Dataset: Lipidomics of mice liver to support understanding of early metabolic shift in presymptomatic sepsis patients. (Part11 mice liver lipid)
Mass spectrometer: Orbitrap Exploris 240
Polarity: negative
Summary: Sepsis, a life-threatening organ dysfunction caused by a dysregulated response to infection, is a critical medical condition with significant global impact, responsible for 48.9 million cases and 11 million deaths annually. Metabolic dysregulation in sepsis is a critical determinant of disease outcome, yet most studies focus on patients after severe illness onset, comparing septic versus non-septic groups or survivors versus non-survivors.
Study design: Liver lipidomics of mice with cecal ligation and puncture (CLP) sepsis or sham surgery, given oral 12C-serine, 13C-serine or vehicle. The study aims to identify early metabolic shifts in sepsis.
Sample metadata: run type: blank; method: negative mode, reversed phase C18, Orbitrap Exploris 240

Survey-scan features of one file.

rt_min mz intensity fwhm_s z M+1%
9.11 312.172 4.2e4 33 - -
9.11 616.224 4.2e4 22 - -
9.11 446.103 4.1e4 9 - -
9.11 418.071 4.0e4 29 - -
9.11 444.106 3.8e4 11 - -
9.11 496.103 3.7e4 7 - -
9.11 217.850 3.7e4 15 - -
9.11 222.842 3.6e4 14 - -
9.11 384.161 3.4e4 10 - -
9.11 312.857 3.4e4 22 - -
9.11 306.909 3.4e4 20 - -
9.11 634.762 3.0e4 12 - -
9.11 333.895 2.9e4 27 - -
9.11 300.004 2.7e4 21 - -
9.11 227.492 2.6e4 9 - -
9.11 507.293 2.5e4 11 - -
9.11 556.807 2.5e4 11 - -
9.11 585.822 2.4e4 3 - -
9.12 535.288 3.8e4 13 - -
9.12 344.884 3.0e4 33 - -
9.12 842.732 2.8e4 18 - -
9.13 644.788 5.0e4 23 - -
9.13 582.819 4.8e4 9 - -
9.13 465.247 4.1e4 13 - -
9.13 260.983 2.7e4 35 - -
9.14 660.825 5.2e4 59 - -
9.14 432.857 4.4e4 9 - -
9.14 340.203 3.9e4 15 - -
9.14 656.808 3.0e4 15 - -
9.14 492.362 2.8e4 4 - -
9.14 317.892 2.5e4 13 - -
9.15 227.495 3.3e4 9 - -
9.15 684.826 3.1e4 26 - -
9.15 318.023 2.9e4 14 - -
9.15 571.851 2.8e4 6 - -
9.15 495.244 2.8e4 23 - -
9.15 347.021 2.5e4 4 - -
9.15 566.774 2.5e4 5 - -
9.16 722.795 5.0e4 68 - -
9.17 273.827 5.7e4 5 - -
9.17 275.824 5.7e4 11 - -
9.17 222.028 5.3e4 7 - -
9.17 220.845 4.1e4 23 - -
9.17 433.871 4.0e4 65 - -
9.17 381.859 3.8e4 6 - -
9.17 619.787 3.4e4 18 - -
9.17 618.222 3.3e4 14 - -
9.18 265.904 3.5e4 17 - -
9.18 314.854 2.6e4 9 - -
9.22 650.798 4.0e4 7 - -
9.22 780.760 3.3e4 42 - -
9.22 310.859 2.7e4 71 - -
9.23 391.031 2.8e4 11 - -
9.23 598.854 2.6e4 15 - -
9.24 222.811 4.7e4 39 - -
9.24 324.882 2.7e4 19 - -
9.24 618.785 2.7e4 9 - -
9.24 374.846 2.6e4 11 - -
9.25 469.870 2.7e4 4 - -
9.27 550.794 2.5e4 9 - -
9.27 509.880 2.5e4 17 - -
9.27 612.828 2.5e4 11 - -
9.29 708.763 2.8e4 5 - -
9.30 616.839 3.1e4 12 - -
9.30 290.873 2.5e4 17 - -
9.32 339.916 4.1e4 19 - -
9.32 656.809 3.4e4 30 - -
9.32 572.791 3.1e4 12 - -
9.32 587.837 2.6e4 7 - -
9.33 362.941 4.1e4 7 - -
9.33 306.909 2.6e4 8 - -
9.34 424.843 3.1e4 13 - -
9.34 494.829 2.5e4 7 - -
9.35 295.043 4.5e4 52 - -
9.35 543.224 2.7e4 5 - -
9.37 289.938 5.7e4 70 - -
9.37 227.496 2.7e4 12 - -
9.38 728.812 3.7e4 78 - -
9.38 842.795 2.8e4 15 - -
9.38 201.822 2.5e4 19 - -
9.39 702.809 3.6e4 17 - -
9.39 557.816 3.5e4 63 - -
9.39 758.765 3.1e4 13 - -
9.39 650.795 2.9e4 5 - -
9.39 618.784 2.5e4 4 - -
9.40 465.247 3.4e4 49 - -
9.40 698.793 3.1e4 15 - -
9.40 526.848 2.7e4 11 - -
9.41 690.778 3.3e4 14 - -
9.41 384.935 2.9e4 15 - -
9.41 253.960 2.5e4 11 - -
9.43 312.857 3.3e4 46 - -
9.44 790.783 3.2e4 29 - -
9.44 440.828 2.8e4 13 - -
9.45 362.934 3.8e4 19 - -
9.45 482.869 2.9e4 9 - -
9.46 786.771 3.2e4 4 - -
9.47 764.781 3.1e4 11 - -
9.48 202.073 2.4e4 8 - -
9.49 518.833 4.5e4 60 - -
9.49 374.846 3.1e4 13 - -
9.49 348.928 2.7e4 17 - -
9.50 361.889 3.7e4 5 - -
9.50 206.979 3.2e4 19 - -
9.50 618.783 3.1e4 15 - -
9.50 351.941 3.1e4 10 - -
9.50 496.103 2.9e4 7 - -
9.50 427.858 2.8e4 15 - -
9.50 444.106 2.5e4 6 - -
9.50 702.748 2.5e4 11 - -
9.54 452.844 2.6e4 4 - -
9.56 297.003 3.1e4 9 - -
9.56 225.002 2.6e4 17 - -
9.56 910.722 2.5e4 5 - -
9.59 836.778 3.7e4 22 - -
9.59 842.793 2.9e4 9 - -
9.59 826.752 2.5e4 12 - -
9.62 590.833 3.4e4 12 - -
9.62 515.837 2.8e4 11 - -
9.62 482.869 2.7e4 7 - -
9.63 684.826 3.0e4 24 - -
9.63 366.911 2.5e4 25 - -
9.64 241.946 2.9e4 11 - -
9.65 520.832 3.8e4 11 - -
9.66 300.003 2.7e4 12 - -
9.66 526.849 2.6e4 9 - -
9.67 780.760 3.7e4 4 - -
9.67 501.859 3.4e4 5 - -
9.67 324.882 2.6e4 21 - -
9.68 572.850 3.8e4 37 - -
9.69 348.984 3.0e4 9 - -
9.69 640.837 2.7e4 19 - -
9.71 440.828 2.7e4 9 - -
9.75 630.805 3.6e4 19 - -
9.75 217.850 3.3e4 46 - -
9.75 352.854 3.0e4 21 - -
9.75 496.104 2.7e4 7 - -
9.75 429.877 2.7e4 11 - -
9.75 650.794 2.7e4 4 - -
9.75 716.778 2.7e4 12 - -
9.75 284.950 2.5e4 10 - -
9.77 618.221 3.1e4 6 - -
9.78 619.786 3.2e4 16 - -
9.78 374.846 2.7e4 3 - -
9.79 265.889 2.9e4 5 - -
9.80 271.921 2.7e4 20 - -
9.82 362.940 3.7e4 27 - -
9.82 836.779 2.5e4 7 - -
9.83 320.875 2.7e4 39 - -
9.83 830.762 2.6e4 5 - -
9.83 544.839 2.6e4 17 - -
9.84 758.765 3.4e4 37 - -
9.84 690.778 3.3e4 28 - -
9.84 616.224 3.2e4 20 - -
9.84 790.783 3.0e4 19 - -
9.86 317.892 3.0e4 5 - -
9.87 311.875 2.8e4 48 - -
9.88 313.078 3.3e4 5 - -
9.88 344.884 2.7e4 15 - -
9.89 764.780 4.1e4 5 - -
9.89 452.845 3.1e4 7 - -
9.89 655.823 2.6e4 11 - -
9.90 265.904 3.7e4 37 - -
9.90 328.881 3.7e4 5 - -
9.90 326.904 3.1e4 46 - -
9.90 260.983 2.7e4 11 - -
9.91 568.832 3.1e4 27 - -
9.91 716.777 3.0e4 5 - -
9.91 519.849 2.7e4 6 - -
9.91 636.818 2.6e4 6 - -
9.91 631.818 2.5e4 3 - -
9.94 362.935 3.1e4 9 - -
9.95 525.866 4.4e4 18 - -
9.95 322.873 2.5e4 15 - -
9.96 319.889 4.3e4 29 - -
9.96 374.846 2.7e4 11 - -
9.97 225.002 2.9e4 18 - -
9.97 509.879 2.9e4 7 - -
9.98 712.776 5.2e4 3 - -
9.98 582.811 4.3e4 5 - -
9.99 429.877 3.1e4 13 - -
9.99 640.835 2.5e4 14 - -
9.99 208.936 2.5e4 14 - -
10.00 508.816 4.0e4 7 - -
10.00 223.886 2.9e4 5 - -
10.02 371.901 2.9e4 23 - -
10.02 593.852 2.5e4 11 - -
10.04 548.852 2.4e4 7 - -
10.05 562.817 3.3e4 15 - -
10.05 702.749 2.5e4 16 - -
10.05 462.819 2.5e4 20 - -
10.06 702.809 3.6e4 22 - -
10.06 358.860 3.2e4 11 - -
10.06 384.935 2.9e4 24 - -
10.07 352.854 3.5e4 3 - -
10.08 544.839 3.8e4 5 - -
10.08 328.904 2.7e4 22 - -
10.08 598.853 2.6e4 4 - -
10.08 234.761 2.5e4 65 - -
10.08 546.840 2.5e4 6 - -
